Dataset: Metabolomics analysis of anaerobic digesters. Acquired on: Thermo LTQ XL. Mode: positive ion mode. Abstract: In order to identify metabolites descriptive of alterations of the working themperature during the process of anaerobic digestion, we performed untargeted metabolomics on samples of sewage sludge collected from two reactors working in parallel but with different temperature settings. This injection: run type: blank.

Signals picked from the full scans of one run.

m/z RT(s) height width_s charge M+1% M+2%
143.081 47 3.5e4 3 - - -
540.445 47 3.3e4 4 - - -
284.222 48 1.0e5 4 - - -
570.456 48 5.1e4 3 - - -
512.414 48 4.2e4 3 - - -
614.482 48 3.6e4 4 - - -
96.922 48 3.3e4 7 - - -
268.103 48 3.2e4 5 - - -
215.125 48 3.2e4 5 - - -
286.122 48 2.4e4 8 - - -
114.091 48 2.1e4 65 - - -
286.107 48 1.7e4 25 - - -
105.042 48 1.4e4 10 - - -
111.066 48 1.1e4 16 - - -
286.100 48 8.7e3 11 - - -
239.106 48 8.4e3 7 - - -
289.112 48 7.1e3 30 - - -
168.933 48 5.6e3 7 - - -
118.086 49 8.1e4 4 - - -
344.167 49 1.5e4 4 - - -
178.125 49 1.1e4 6 - - -
300.289 49 1.1e4 3 - - -
372.347 49 9.2e3 6 - - -
288.253 49 8.1e3 4 - - -
81.044 49 6.9e3 20 - - -
194.761 49 6.6e3 35 - - -
230.140 49 6.5e3 5 - - -
66.150 49 6.3e3 35 - - -
149.117 49 5.4e3 20 - - -
165.113 50 2.0e5 6 - - -
290.268 50 5.8e4 4 - - -
246.206 50 4.2e4 7 - - -
140.001 50 4.1e4 6 - - -
176.139 50 3.4e4 4 - - -
302.305 50 3.0e4 7 - - -
192.141 50 2.5e4 5 - - -
274.273 50 2.0e4 10 - - -
212.086 50 1.4e4 4 - - -
170.128 50 1.3e4 10 - - -
319.136 50 1.3e4 5 - - -
275.109 50 1.2e4 3 - - -
200.023 51 2.2e4 5 - - -
213.113 51 6.3e3 5 - - -
123.091 51 1.8e5 6 - - -
101.071 51 6.2e4 9 - - -
390.358 51 5.8e3 10 - - -
358.368 52 6.5e4 8 1 22 -
305.157 52 9.5e3 6 - - -
146.093 52 9.4e3 11 - - -
247.209 52 6.0e3 7 - - -
222.185 52 5.8e3 6 - - -
204.141 52 5.7e3 6 - - -
356.352 53 3.1e4 8 1 28 -
124.086 53 3.1e4 11 - - -
261.130 54 8.8e3 9 - - -
150.094 54 5.7e3 9 - - -
330.336 57 3.2e4 9 1 22 -
139.914 57 2.3e4 14 - - -
96.921 57 1.7e4 9 - - -
194.854 57 1.6e4 12 - - -
309.097 57 1.0e4 7 - - -
399.999 57 1.0e4 7 - - -
98.918 57 8.5e3 7 - - -
112.895 58 4.1e4 8 - - -
120.966 58 3.7e4 9 - - -
398.002 58 1.6e4 7 - - -
118.086 58 1.5e4 8 - - -
153.063 58 1.2e4 12 - - -
114.892 58 9.9e3 14 - - -
425.020 58 8.7e3 7 - - -
131.162 58 8.1e3 8 - - -
169.037 58 6.9e3 11 - - -
239.106 58 5.5e3 12 - - -
350.326 58 5.4e3 5 - - -
104.992 59 1.6e5 6 - - -
308.095 59 1.3e5 8 1 10 5
136.940 59 2.6e4 7 - - -
609.175 59 2.3e4 8 1 37 -
96.922 59 1.8e4 6 - - -
553.209 59 1.7e4 7 - - -
123.940 59 1.5e4 7 - - -
382.028 59 1.3e4 8 - - -
206.024 59 1.3e4 5 - - -
364.091 59 1.2e4 10 - - -
593.201 59 1.2e4 8 - - -
152.959 59 1.0e4 11 - - -
399.357 59 7.3e3 8 - - -
131.081 59 6.0e3 6 - - -
286.106 60 3.2e4 10 - - -
111.066 60 3.1e4 22 - - -
286.120 60 2.8e4 17 - - -
166.974 60 2.8e4 10 - - -
286.122 60 2.2e4 8 - - -
105.042 60 2.2e4 10 - - -
328.321 60 1.7e4 7 - - -
571.219 60 1.5e4 6 - - -
136.061 60 1.4e4 13 - - -
178.880 60 1.3e4 12 - - -
168.933 60 1.2e4 13 - - -
113.045 60 9.0e3 18 - - -
166.097 60 8.6e3 7 - - -
286.130 60 8.4e3 7 - - -
59.061 60 8.3e3 8 - - -
215.125 60 7.7e3 18 - - -
80.948 60 5.9e3 7 - - -
287.116 61 2.5e5 12 1 7 4
288.110 61 1.3e5 21 1 8 -
74.096 61 1.1e5 22 - - -
173.078 61 8.5e4 9 1 6 -
217.104 61 6.9e4 10 - - -
189.052 61 4.9e4 30 - - -
268.103 61 3.2e4 9 - - -
233.078 61 1.9e4 49 - - -
80.993 61 1.3e4 8 - - -
112.050 61 7.1e3 7 - - -
107.967 62 8.0e3 6 - - -
100.112 62 7.2e3 16 - - -
391.224 62 6.1e3 34 - - -
60.044 63 1.4e5 5 - - -
182.948 63 4.1e4 17 - - -
198.922 63 1.6e4 20 - - -
286.100 63 8.0e3 20 - - -
113.046 63 7.8e3 6 - - -
286.098 63 7.3e3 11 - - -
286.128 64 1.0e4 7 - - -
269.096 64 5.3e3 6 - - -
394.352 65 8.3e3 20 - - -
82.052 65 7.1e3 14 - - -
286.108 66 2.4e4 15 - - -
268.099 66 8.4e3 6 - - -
375.250 66 6.7e3 14 - - -
224.185 66 6.0e3 7 - - -
125.070 67 5.8e3 14 - - -
373.182 67 5.6e3 54 - - -
60.044 69 1.9e5 6 - - -
123.092 69 1.1e4 7 - - -
81.044 69 6.5e3 40 - - -
701.492 70 6.9e3 8 - - -
165.113 71 1.2e4 8 - - -
267.171 72 9.3e3 6 - - -
193.143 72 7.6e3 15 - - -
206.025 72 7.0e3 24 - - -
60.044 73 2.2e5 8 - - -
168.122 73 5.5e4 37 - - -
502.373 73 9.3e3 8 - - -
100.112 73 7.4e3 11 - - -
398.002 73 6.7e3 13 - - -
112.061 73 6.0e3 6 - - -
423.994 74 1.2e4 39 - - -
326.067 74 9.7e3 45 - - -
60.044 75 2.4e5 9 - - -
74.096 75 9.9e4 7 1 5 -
59.060 76 2.7e5 7 - - -
164.110 78 2.2e5 5 - - -
114.892 78 7.0e3 23 - - -
80.993 79 6.4e3 16 - - -
112.050 80 5.9e3 11 - - -
286.107 81 1.7e4 20 - - -
165.113 81 1.0e4 6 - - -
114.091 82 1.6e4 28 - - -
325.072 82 1.2e4 19 - - -
60.044 83 2.8e5 23 - - -
151.096 84 1.3e5 28 - - -
124.087 84 6.7e3 7 - - -
59.060 85 2.2e5 13 - - -
215.125 85 5.7e3 24 - - -
152.959 85 5.4e3 32 - - -
60.044 89 2.8e5 4 - - -
74.096 90 1.0e5 21 - - -
394.352 90 7.9e3 13 - - -
196.126 91 1.2e4 27 - - -
118.086 92 8.9e3 23 - - -
212.149 93 2.5e4 46 - - -
195.122 94 1.9e5 44 - - -
83.060 94 2.9e4 30 - - -
111.066 94 1.6e4 39 - - -
89.079 94 1.5e4 31 - - -
286.107 96 1.1e4 8 - - -
59.060 97 1.8e5 5 - - -
325.073 98 1.3e4 14 - - -
164.110 99 2.1e5 7 - - -
268.098 99 1.8e4 6 1 22 -
414.321 100 2.2e4 315 1 34 -
268.096 100 1.9e4 14 1 21 -
105.042 100 1.1e4 5 - - -
139.914 100 8.1e3 18 - - -
80.993 101 6.4e3 11 - - -
540.445 101 5.4e3 19 - - -
286.102 102 7.8e3 6 - - -
289.113 102 5.9e3 43 - - -
120.966 103 8.6e3 52 - - -
100.112 103 7.6e3 8 - - -
82.052 104 5.4e3 17 - - -
60.044 106 2.8e5 10 - - -
105.042 106 1.3e4 16 - - -
288.117 106 1.1e4 31 - - -
286.121 107 1.6e4 35 - - -
165.113 107 8.1e3 16 - - -
286.107 108 1.7e4 21 - - -
325.073 108 1.5e4 11 - - -
114.091 108 1.2e4 9 - - -
286.100 108 6.4e3 13 - - -
59.060 109 2.0e5 5 - - -
96.921 110 9.2e3 16 - - -
286.123 111 1.1e4 18 - - -
227.127 111 6.2e3 49 - - -
168.068 112 1.0e4 9 - - -
113.045 112 6.9e3 13 - - -
190.050 112 5.7e3 9 - - -
164.110 113 2.1e5 10 - - -
59.060 113 2.0e5 6 1 2 -
122.096 113 5.4e3 38 - - -
144.138 114 5.4e3 31 - - -
60.044 117 2.8e5 6 - - -
164.110 117 2.1e5 9 - - -
325.072 117 1.2e4 6 - - -
123.092 117 5.7e3 6 - - -
166.974 119 2.1e4 10 - - -
286.107 120 1.2e4 17 - - -
149.023 120 6.0e3 29 - - -
96.922 121 9.0e3 11 - - -
60.044 122 2.9e5 8 - - -
165.113 122 8.6e3 15 - - -
81.044 122 7.4e3 9 - - -
59.060 123 1.9e5 5 - - -
325.071 123 8.9e3 12 - - -
397.294 123 6.1e3 68 - - -
286.128 123 5.4e3 35 - - -
60.044 125 3.0e5 12 - - -
553.208 125 9.1e3 18 - - -
60.044 126 2.7e5 6 - - -
105.042 127 9.3e3 13 - - -
326.067 128 1.0e4 43 - - -
101.071 129 2.1e4 76 - - -
59.060 130 1.8e5 5 - - -
104.992 130 1.2e4 10 - - -
83.060 131 1.0e4 16 - - -
256.175 133 1.5e4 48 - - -
59.060 134 1.9e5 9 - - -
212.821 134 8.0e3 47 - - -
286.123 135 8.8e3 11 - - -
112.896 136 9.1e3 9 - - -
81.044 136 7.1e3 22 - - -
286.108 137 1.1e4 6 - - -
124.087 137 8.3e3 14 - - -
239.148 138 2.6e4 70 - - -
397.294 138 6.0e3 59 - - -
391.224 138 5.6e3 20 - - -
82.052 139 6.9e3 8 - - -
64.015 140 3.1e5 4 - - -
164.110 140 1.9e5 30 1 5 -
277.104 140 6.0e3 59 - - -
59.060 142 1.8e5 7 - - -
325.073 143 1.2e4 20 - - -
286.122 143 1.2e4 10 - - -
118.086 143 9.7e3 59 - - -
244.190 143 9.3e3 8 - - -
377.326 143 6.5e3 10 - - -
64.015 145 3.5e5 3 - - -
74.096 145 1.0e5 38 - - -
143.082 147 6.1e3 11 - - -
60.044 148 3.2e5 12 1 2 -
59.060 148 1.9e5 11 - - -
83.060 149 1.6e4 16 - - -
252.019 149 1.0e4 35 - - -
101.071 150 2.0e4 43 - - -
276.988 150 6.6e3 44 - - -
210.993 151 6.9e3 18 - - -
286.107 152 1.4e4 24 - - -
325.072 153 1.1e4 10 - - -
286.106 154 1.3e4 22 - - -
59.060 155 1.9e5 3 - - -
105.042 155 1.1e4 5 - - -
60.044 156 3.3e5 6 - - -
288.117 156 9.1e3 20 - - -
100.112 156 6.4e3 13 - - -
81.044 159 5.8e3 18 - - -
100.112 160 7.2e3 27 - - -
210.079 160 5.6e3 96 - - -
325.073 161 1.2e4 19 - - -
452.394 161 9.2e3 36 - - -
59.060 163 1.8e5 8 - - -
540.446 163 7.1e3 22 - - -
112.896 163 9.4e3 11 - - -
60.044 164 2.7e5 6 - - -
182.948 164 3.2e4 10 - - -
198.922 164 1.4e4 9 - - -
105.042 164 1.4e4 13 - - -
152.959 164 6.4e3 5 - - -
82.052 164 5.8e3 56 - - -
168.933 164 5.7e3 4 - - -
60.044 167 3.2e5 7 - - -
165.113 167 8.1e3 7 - - -
81.987 168 3.2e4 87 - - -
171.149 169 1.2e5 33 - - -
131.081 169 1.0e4 92 - - -
326.067 169 8.4e3 22 - - -
609.175 169 5.6e3 15 - - -
286.106 172 1.4e4 14 - - -
165.113 172 8.0e3 6 - - -
60.044 173 3.2e5 8 - - -
59.060 173 1.8e5 7 - - -
74.096 173 1.1e5 30 - - -
268.097 173 1.5e4 9 - - -
210.993 174 7.5e3 19 - - -
101.070 176 2.1e4 19 - - -
165.113 178 8.4e3 8 - - -
325.072 181 9.9e3 11 - - -
326.067 182 9.2e3 15 - - -
286.123 182 9.1e3 7 - - -
81.044 182 7.3e3 10 - - -
60.044 183 3.3e5 13 - - -
171.149 183 1.4e5 81 - - -
267.171 183 1.0e4 43 - - -
165.109 183 9.0e3 7 - - -
59.060 183 1.5e5 9 - - -
408.367 184 7.9e3 6 - - -
104.992 184 7.3e3 15 - - -
96.921 186 7.4e3 14 - - -
112.050 188 5.9e3 39 - - -
288.118 190 9.4e3 7 - - -
164.110 192 1.6e5 6 1 5 -
74.096 192 1.1e5 8 - - -
81.987 192 3.2e4 18 - - -
101.071 192 2.4e4 38 - - -
325.073 192 1.2e4 14 - - -
206.024 192 8.7e3 10 - - -
144.138 192 5.6e3 14 - - -
60.044 193 3.3e5 7 1 1 -
59.060 193 1.9e5 10 - - -
373.182 193 5.3e3 59 - - -
300.201 195 1.2e4 38 - - -
178.880 195 7.6e3 5 - - -
149.023 195 6.7e3 17 - - -
100.112 196 6.8e3 27 - - -
286.127 196 5.9e3 18 - - -
458.349 197 7.6e3 8 - - -
286.107 198 1.2e4 24 - - -
286.122 198 9.6e3 15 - - -
88.074 198 9.6e3 9 - - -
74.096 200 1.1e5 30 - - -
81.044 201 6.5e3 21 - - -
96.921 202 8.7e3 8 - - -
112.896 202 7.3e3 19 - - -
118.086 203 1.0e4 11 - - -
377.325 203 6.2e3 33 - - -
59.060 204 1.8e5 5 - - -
105.042 204 1.5e4 8 - - -
326.068 204 9.1e3 12 - - -
328.321 204 8.9e3 32 - - -
288.117 204 8.8e3 16 - - -
289.112 204 8.4e3 16 - - -
371.298 204 8.1e3 34 - - -
139.914 204 5.8e3 17 - - -
251.185 204 5.4e3 16 - - -
60.044 204 3.3e5 8 - - -
325.073 204 1.2e4 15 - - -
286.106 204 1.1e4 21 - - -
239.106 204 5.6e3 132 - - -
364.342 204 5.6e3 8 - - -
164.110 207 1.5e5 21 1 6 -
553.208 207 6.8e3 11 - - -
296.258 207 5.4e3 12 - - -
60.044 208 3.2e5 16 - - -
114.091 213 1.6e4 11 - - -
112.895 213 9.6e3 10 - - -
104.992 213 5.5e3 20 - - -
64.015 214 9.4e3 11 - - -
96.921 214 7.0e3 13 - - -
289.112 215 5.4e3 37 - - -
196.847 217 5.4e3 17 - - -
59.060 218 1.7e5 14 - - -
325.073 220 9.1e3 12 - - -
60.044 222 3.3e5 4 1 1 -
268.098 222 1.0e4 15 - - -
112.896 222 8.7e3 3 - - -
198.185 224 6.3e4 314 - - -
467.952 224 7.2e3 3 - - -
326.067 226 1.0e4 11 - - -
286.122 226 9.3e3 27 - - -
81.044 226 7.4e3 13 - - -
165.113 226 6.6e3 11 - - -
96.921 226 6.0e3 24 - - -
408.368 229 7.1e3 19 - - -
286.107 230 1.8e4 7 - - -
118.086 231 1.0e4 12 - - -
143.081 231 9.6e3 50 - - -
286.102 231 5.7e3 15 - - -
88.076 232 8.8e3 11 - - -
130.159 235 9.0e4 88 - - -
325.073 236 1.1e4 20 - - -
112.896 236 9.0e3 5 - - -
101.071 239 2.9e4 32 - - -
83.060 239 2.6e4 73 - - -
105.042 239 1.0e4 38 - - -
377.326 239 6.8e3 19 - - -
81.044 239 6.0e3 15 - - -
74.096 240 1.1e5 11 - - -
60.044 241 3.2e5 8 - - -
350.326 242 8.0e3 29 - - -
